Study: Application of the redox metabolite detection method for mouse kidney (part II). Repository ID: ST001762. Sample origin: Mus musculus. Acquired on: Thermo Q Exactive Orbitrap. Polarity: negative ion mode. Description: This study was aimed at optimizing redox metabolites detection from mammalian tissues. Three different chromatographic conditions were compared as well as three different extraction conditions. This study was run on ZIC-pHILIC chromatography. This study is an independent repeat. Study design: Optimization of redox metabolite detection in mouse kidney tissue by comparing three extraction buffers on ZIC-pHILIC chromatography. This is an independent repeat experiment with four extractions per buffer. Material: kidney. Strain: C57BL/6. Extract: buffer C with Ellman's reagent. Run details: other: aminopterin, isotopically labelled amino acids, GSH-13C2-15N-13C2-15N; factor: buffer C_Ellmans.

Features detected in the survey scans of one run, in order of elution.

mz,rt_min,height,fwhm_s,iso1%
545.081,8.73,7.2e4,7,-
334.126,8.73,7.0e4,10,-
375.079,8.75,1.1e5,12,-
440.153,8.76,3.9e5,12,-
353.993,8.76,3.8e5,13,-
365.053,8.76,2.0e5,10,-
318.131,8.76,1.6e5,13,-
311.062,8.76,1.6e5,13,25
339.074,8.76,1.5e5,9,-
269.014,8.76,1.5e5,13,-
369.085,8.76,1.2e5,9,-
159.066,8.76,1.1e5,13,-
288.120,8.76,1.1e5,10,-
239.140,8.76,1.0e5,4,-
205.053,8.76,8.8e4,13,-
96.985,8.76,8.4e4,10,-
191.010,8.76,8.4e4,6,-
365.090,8.76,7.2e4,7,-
346.089,8.78,6.8e4,9,-
362.078,8.78,3.6e5,7,-
458.903,8.78,2.7e5,25,24
321.047,8.78,2.3e5,12,5
378.073,8.78,2.3e5,12,-
334.076,8.78,1.3e5,11,-
615.184,8.78,1.2e5,4,10
310.724,8.78,1.0e5,9,-
611.112,8.78,9.8e4,12,-
305.064,8.78,9.5e4,4,-
224.083,8.78,8.0e4,4,-
127.003,8.78,7.5e4,7,-
333.047,8.78,7.4e4,13,-
328.077,8.80,1.3e5,13,-
161.046,8.81,8.6e5,25,-
331.555,8.81,5.8e5,11,8
333.068,8.81,5.4e5,23,-
310.126,8.81,5.2e5,10,-
348.062,8.81,2.7e5,6,-
278.998,8.81,2.5e5,11,-
227.993,8.81,2.4e5,11,-
406.737,8.81,1.5e5,9,-
158.127,8.81,1.3e5,6,-
366.040,8.81,1.2e5,7,-
389.034,8.81,9.5e4,7,-
529.086,8.81,8.9e4,6,-
391.033,8.81,8.6e4,4,-
257.028,8.81,8.0e4,4,-
340.079,8.81,7.3e4,4,-
441.154,8.81,7.1e4,12,-
237.002,8.81,6.5e4,4,-
117.019,8.83,5.7e5,35,-
342.076,8.83,2.8e5,7,-
80.965,8.83,2.0e5,172,-
666.125,8.83,9.6e4,10,-
229.988,8.83,9.3e4,10,-
332.057,8.83,9.3e4,12,52
363.056,8.83,8.4e4,9,-
411.165,8.83,6.9e4,10,-
366.068,8.85,1.8e5,8,21
304.079,8.85,1.2e5,6,-
227.071,8.85,1.1e5,4,-
318.121,8.85,1.1e5,16,-
319.048,8.85,1.0e5,6,-
376.041,8.85,1.0e5,10,12
282.252,8.85,9.8e4,4,-
223.134,8.85,9.7e4,4,-
273.092,8.85,8.9e4,16,-
370.060,8.85,8.6e4,4,-
346.128,8.88,1.9e5,9,-
321.104,8.88,1.7e5,4,-
262.153,8.88,1.3e5,14,-
356.112,8.88,1.2e5,4,-
436.159,8.90,7.4e5,16,20
339.057,8.90,6.3e5,11,18
304.061,8.90,3.5e5,8,-
386.066,8.90,3.2e5,12,-
575.199,8.90,3.1e5,10,-
588.176,8.90,2.2e5,6,-
264.160,8.90,2.2e5,44,-
352.082,8.90,1.9e5,9,-
329.120,8.90,1.9e5,4,-
317.120,8.90,1.8e5,4,-
237.125,8.90,1.6e5,4,-
371.023,8.90,1.5e5,4,-
258.099,8.90,1.5e5,4,-
292.072,8.90,1.5e5,16,-
383.117,8.90,1.3e5,3,-
83.014,8.93,4.5e5,10,-
102.020,8.93,4.2e5,12,-
442.125,8.93,3.8e5,6,8
630.144,8.93,3.4e5,17,-
513.199,8.93,3.0e5,11,-
265.020,8.93,2.9e5,4,-
386.123,8.93,2.9e5,10,-
96.977,8.93,2.7e5,21,-
265.148,8.93,2.7e5,4,-
440.114,8.93,2.4e5,6,-
447.139,8.93,2.3e5,7,-
318.080,8.95,1.4e5,14,-
607.153,8.95,6.7e4,16,-
78.959,8.95,7.9e5,14,-
125.018,8.95,7.0e5,13,-
73.029,8.95,5.6e5,19,-
448.123,8.95,5.3e5,7,-
430.113,8.95,5.3e5,14,-
152.996,8.95,5.2e5,6,-
318.115,8.95,4.6e5,12,-
404.114,8.95,4.4e5,4,-
316.117,8.98,5.7e5,13,-
181.027,8.98,4.8e5,10,-
228.081,8.98,4.7e5,4,-
86.001,8.98,4.6e5,7,-
429.113,8.98,4.4e5,6,-
373.028,8.98,4.1e5,4,-
300.085,8.98,3.2e5,4,-
388.169,8.98,3.2e5,10,-
689.234,9.00,8.4e5,11,22
125.001,9.00,7.1e5,12,-
383.106,9.00,6.1e5,9,-
302.136,9.00,4.7e5,4,-
431.120,9.00,4.2e5,10,-
258.099,9.00,3.8e5,4,-
245.114,9.00,3.7e5,4,-
688.215,9.00,2.9e5,4,-
305.052,9.00,2.5e5,6,-
349.042,9.02,4.1e5,4,-
233.155,9.02,3.9e5,4,-
339.058,9.02,3.4e5,4,-
604.162,9.04,2.4e5,10,24
544.069,9.04,2.0e5,12,-
389.014,9.04,1.9e5,17,-
391.032,9.04,1.8e5,4,-
346.034,9.04,1.4e5,14,-
638.215,9.04,1.3e5,10,-
579.126,9.04,8.2e4,12,-
352.083,9.04,7.5e4,6,-
524.093,9.05,8.2e5,12,-
374.042,9.05,8.0e5,12,-
241.072,9.05,6.4e5,16,-
354.065,9.05,5.3e5,4,-
230.020,9.05,4.6e5,9,-
333.076,9.05,3.6e5,4,-
334.076,9.05,3.4e5,6,-
682.161,9.07,2.7e5,13,26
351.039,9.07,2.0e5,6,-
565.037,9.07,7.7e4,13,-
538.082,9.07,6.8e4,14,-
125.018,9.07,8.6e5,6,-
693.123,9.07,6.3e5,9,10
293.175,9.07,3.2e5,4,-
134.047,9.10,5.0e5,6,-
152.989,9.10,4.6e5,7,-
302.101,9.10,3.9e5,9,-
506.125,9.12,4.6e5,12,-
493.053,9.12,3.5e5,4,-
265.020,9.12,3.2e5,4,-
351.080,9.14,2.8e5,14,-
631.142,9.14,2.3e5,12,24
678.139,9.14,7.9e4,13,-
525.096,9.14,2.8e5,4,-
323.025,9.16,1.2e5,23,-
514.019,9.16,8.9e4,14,-
375.003,9.16,7.7e4,16,-
220.179,9.17,6.4e5,6,-
473.067,9.17,4.2e5,4,-
288.918,9.17,3.8e5,4,-
303.039,9.17,3.1e5,4,-
501.047,9.19,7.1e4,9,-
549.059,9.19,6.6e4,12,-
333.068,9.19,6.9e5,5,-
393.048,9.19,6.4e5,13,-
316.035,9.19,5.3e5,4,-
373.028,9.19,4.4e5,4,-
131.035,9.19,4.3e5,7,-
393.013,9.19,3.6e5,4,-
351.035,9.19,3.3e5,16,-
596.085,9.19,3.0e5,7,-
395.968,9.19,2.5e5,4,-
309.019,9.19,2.4e5,6,-
573.032,9.21,7.2e4,12,-
499.051,9.22,6.8e5,9,-
253.002,9.22,4.7e5,12,-
351.086,9.22,2.8e5,4,-
437.020,9.22,2.7e5,4,-
391.033,9.22,2.5e5,4,-
458.083,9.22,2.5e5,4,-
278.947,9.22,2.4e5,4,-
229.976,9.24,7.3e5,8,-
624.068,9.24,3.6e5,4,-
108.012,9.24,2.7e5,7,-
257.981,9.26,1.5e5,6,-
361.047,9.27,5.3e5,15,-
201.021,9.27,5.2e5,15,-
278.998,9.27,5.1e5,27,-
407.012,9.27,2.5e5,10,10
402.165,9.27,2.2e5,4,-
392.052,9.27,1.9e5,4,-
558.065,9.27,1.8e5,6,-
500.054,9.27,1.8e5,4,-
665.070,9.27,1.8e5,4,-
351.075,9.28,7.3e4,4,-
91.022,9.29,8.0e5,287,-
281.248,9.29,3.7e5,13,-
73.568,9.29,2.6e5,10,-
457.090,9.29,1.6e5,16,-
521.033,9.29,1.6e5,9,-
272.008,9.29,1.4e5,4,-
571.055,9.29,1.2e5,4,-
127.051,9.31,5.9e5,13,-
161.046,9.31,4.7e5,13,-
138.020,9.31,3.2e5,16,-
73.569,9.31,2.6e5,12,-
262.153,9.31,1.9e5,6,-
378.073,9.31,1.7e5,4,-
297.047,9.31,1.7e5,4,-
321.014,9.31,1.7e5,4,-
273.000,9.31,1.3e5,6,-
286.978,9.31,1.2e5,6,-
305.051,9.31,1.1e5,15,-
364.088,9.31,1.1e5,4,-
322.078,9.31,1.1e5,3,-
646.049,9.31,8.8e4,4,-
189.004,9.34,3.6e5,10,-
684.088,9.34,1.9e5,8,-
283.264,9.34,1.8e5,11,-
269.523,9.34,1.2e5,4,-
372.087,9.34,1.1e5,4,-
322.010,9.34,9.1e4,4,-
324.017,9.34,8.6e4,7,-
188.056,9.36,5.5e5,13,-
121.041,9.36,2.8e5,13,-
129.056,9.36,2.3e5,18,-
279.939,9.36,2.0e5,24,-
334.075,9.36,1.9e5,3,-
396.999,9.36,1.2e5,18,-
250.145,9.36,1.1e5,4,-
343.076,9.36,1.0e5,10,-
223.028,9.36,8.2e4,4,-
241.144,9.36,7.6e4,4,-
252.055,9.36,7.1e4,4,-
239.060,9.36,7.0e4,4,-
379.069,9.39,4.2e5,12,-
249.150,9.39,4.1e5,87,-
228.997,9.39,1.4e5,9,-
535.026,9.39,1.3e5,17,49
261.073,9.39,1.2e5,8,-
102.020,9.39,1.0e5,13,-
469.018,9.39,9.5e4,10,-
269.249,9.39,9.3e4,4,-
394.063,9.39,8.5e4,9,-
338.016,9.39,8.3e4,13,-
520.036,9.39,8.0e4,7,-
224.083,9.39,7.2e4,4,-
370.060,9.39,7.0e4,7,-
288.918,9.41,3.2e5,37,12
227.202,9.41,2.7e5,56,-
200.025,9.41,1.3e5,4,-
478.068,9.41,1.2e5,6,-
682.132,9.41,1.2e5,14,48
265.083,9.41,8.4e4,8,-
471.026,9.41,7.5e4,4,-
227.071,9.41,6.8e4,7,-
313.998,9.41,6.7e4,4,-
372.031,9.41,6.6e4,4,-
529.086,9.43,8.9e4,13,-
131.046,9.44,8.9e5,13,-
324.094,9.44,8.7e5,16,17
119.035,9.44,8.3e5,46,-
181.072,9.44,8.1e5,6,-
432.128,9.44,7.9e5,3,-
135.971,9.44,7.7e5,12,-
152.989,9.44,7.4e5,38,-
84.009,9.44,7.4e5,255,-
90.971,9.44,7.2e5,83,-
335.065,9.44,6.9e5,11,14
371.083,9.44,6.7e5,9,-
251.052,9.44,6.4e5,38,-
349.042,9.44,6.4e5,12,-
295.885,9.44,6.4e5,3,-
256.096,9.44,5.9e5,3,-
369.057,9.44,5.8e5,14,-
458.903,9.44,5.6e5,12,-
339.057,9.44,5.3e5,3,-
381.110,9.44,5.0e5,4,-
297.883,9.44,5.0e5,3,-
197.022,9.44,4.7e5,6,-
172.958,9.44,4.6e5,6,-
127.004,9.44,4.3e5,9,-
503.055,9.44,3.9e5,3,-
337.997,9.44,3.8e5,11,8
164.000,9.44,3.5e5,6,-
187.109,9.44,3.2e5,13,-
175.088,9.44,3.1e5,9,-
130.015,9.44,3.1e5,13,-
392.065,9.44,3.0e5,4,23
471.070,9.44,2.9e5,3,-
293.176,9.44,2.9e5,49,19
265.020,9.44,2.8e5,3,-
166.054,9.44,2.8e5,27,-
231.099,9.44,2.8e5,6,-
286.060,9.44,2.7e5,4,-
116.960,9.44,2.6e5,13,-
72.993,9.44,2.4e5,10,-
341.109,9.44,2.4e5,7,4
237.124,9.44,2.3e5,4,-
391.033,9.44,2.3e5,3,-
206.031,9.44,2.3e5,6,-
167.044,9.44,2.3e5,9,-
316.991,9.44,2.2e5,4,-
340.126,9.44,2.2e5,3,-
179.056,9.44,2.0e5,10,-
256.236,9.44,2.0e5,3,-
557.143,9.44,2.0e5,4,-
319.048,9.44,1.9e5,3,-
157.014,9.44,1.9e5,6,-
123.902,9.44,1.9e5,13,-
154.062,9.44,1.8e5,9,-
311.169,9.44,1.7e5,4,-
374.054,9.44,1.6e5,3,-
204.015,9.44,1.6e5,7,-
238.020,9.44,1.5e5,8,-
299.880,9.44,1.5e5,4,-
389.013,9.44,1.4e5,4,-
390.049,9.44,1.4e5,4,-
265.148,9.44,1.4e5,6,-
226.049,9.44,1.4e5,4,-
325.185,9.44,1.4e5,3,-
382.063,9.44,1.4e5,4,-
380.062,9.44,1.3e5,4,-
299.100,9.44,1.3e5,11,-
275.125,9.44,1.3e5,7,-
259.007,9.44,1.3e5,4,-
316.035,9.44,1.3e5,4,-
254.034,9.44,1.3e5,3,-
234.992,9.44,1.2e5,4,-
232.946,9.44,1.2e5,7,-
219.976,9.44,1.2e5,7,-
172.025,9.44,1.2e5,4,-
352.013,9.44,1.2e5,4,-
337.078,9.44,1.2e5,4,-
390.037,9.44,1.1e5,3,-
223.109,9.44,1.1e5,4,-
309.046,9.44,1.1e5,6,-
392.052,9.44,1.1e5,4,-
325.998,9.44,1.0e5,6,-
113.036,9.44,1.0e5,9,-
253.217,9.44,1.0e5,32,-
311.063,9.44,9.9e4,4,-
320.062,9.44,9.6e4,4,-
349.059,9.44,9.6e4,6,-
327.034,9.44,9.5e4,5,-
408.048,9.44,9.4e4,3,-
226.039,9.44,9.1e4,6,-
163.061,9.44,8.9e4,16,-
571.053,9.44,8.7e4,6,-
357.027,9.44,8.2e4,4,-
341.073,9.44,8.1e4,4,-
562.037,9.44,8.0e4,10,-
685.090,9.44,7.9e4,4,-
608.161,9.44,7.5e4,3,-
240.996,9.44,7.5e4,6,-
340.560,9.44,7.2e4,4,-
373.028,9.44,7.1e4,4,-
394.052,9.44,7.0e4,4,-
354.056,9.44,6.9e4,4,-
236.078,9.44,6.9e4,4,-
267.099,9.44,6.5e4,9,-
460.900,9.46,3.0e5,12,10
389.034,9.46,1.5e5,12,-
113.061,9.46,8.5e4,6,-
407.045,9.46,8.2e4,4,-
368.038,9.46,7.0e4,6,-
96.977,9.49,2.7e5,41,-
286.003,9.49,1.3e5,4,-
395.021,9.49,8.9e4,7,-
459.906,9.49,6.9e4,12,-
306.083,9.49,6.6e4,9,-
353.054,9.54,3.4e5,15,-
366.042,9.54,1.4e5,10,-
256.940,9.54,1.2e5,15,-
74.993,9.54,1.0e5,9,-
122.968,9.54,1.0e5,10,-
152.981,9.54,9.9e4,13,-
127.040,9.54,6.6e4,9,-
261.109,9.56,2.5e5,18,13
217.083,9.56,1.9e5,13,-
356.976,9.56,1.9e5,9,15
175.035,9.56,1.7e5,7,-
135.045,9.56,9.9e4,27,-
166.023,9.56,8.5e4,6,-
213.186,9.56,6.5e4,7,-
344.060,9.58,4.5e5,9,17
208.020,9.58,1.8e5,13,-
353.028,9.58,1.0e5,9,-
135.945,9.58,9.6e4,19,-
198.986,9.58,7.9e4,12,-
293.043,9.60,1.4e5,9,-
497.162,9.60,1.0e5,10,40
146.040,9.61,4.2e5,7,-
337.063,9.61,3.7e5,12,-
321.047,9.61,1.8e5,29,17
